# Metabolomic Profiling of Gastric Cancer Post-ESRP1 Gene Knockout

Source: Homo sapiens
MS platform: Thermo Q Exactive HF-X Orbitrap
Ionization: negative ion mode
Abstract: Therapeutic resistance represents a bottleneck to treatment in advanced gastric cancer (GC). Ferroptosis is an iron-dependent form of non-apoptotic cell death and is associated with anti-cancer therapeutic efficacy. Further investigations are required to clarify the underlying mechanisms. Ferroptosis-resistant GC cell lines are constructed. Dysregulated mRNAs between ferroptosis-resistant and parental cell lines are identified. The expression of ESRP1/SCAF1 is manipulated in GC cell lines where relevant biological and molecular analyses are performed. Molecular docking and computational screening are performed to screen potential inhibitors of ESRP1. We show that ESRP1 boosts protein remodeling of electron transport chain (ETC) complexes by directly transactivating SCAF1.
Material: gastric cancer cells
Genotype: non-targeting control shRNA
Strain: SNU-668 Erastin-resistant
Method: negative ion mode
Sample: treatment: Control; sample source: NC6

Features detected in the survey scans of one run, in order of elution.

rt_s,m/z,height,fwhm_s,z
74,180.972,3.4e5,11,-
75,164.947,2.8e5,8,-
75,128.034,1.4e6,5,-
75,131.045,1.3e6,2,-
75,222.915,3.1e5,12,-
75,132.029,1.8e6,3,-
76,243.968,4.9e5,6,-
76,161.993,3.0e5,12,-
76,131.045,1.4e6,1,-
76,187.041,9.1e5,8,-
76,171.946,8.3e5,11,-
77,132.029,2.0e6,1,-
77,104.034,9.4e5,7,-
77,131.045,1.7e6,2,-
78,199.072,3.7e5,6,-
79,131.045,1.6e6,12,-
79,145.061,8.1e5,14,-
79,89.038,6.9e5,8,-
79,104.953,1.8e6,3,-
79,116.071,7.0e5,11,-
79,80.974,3.3e6,2,-
80,132.029,2.4e6,4,-
80,104.953,1.5e6,3,-
80,132.945,2.4e6,7,-
80,131.082,9.6e5,13,-
80,89.009,4.6e5,2,-
81,133.013,1.5e6,10,-
81,201.124,4.2e5,2,-
81,135.894,3.9e5,5,-
81,444.032,3.7e5,2,-
81,400.961,3.4e5,2,-
81,444.990,3.1e5,3,-
81,365.050,3.9e6,2,1
81,134.894,3.5e6,4,-
81,187.108,2.4e6,2,1
81,282.084,2.1e6,2,1
81,335.061,2.0e6,2,1
81,211.001,2.0e6,2,-
81,298.069,1.7e6,2,1
81,387.032,1.4e6,2,1
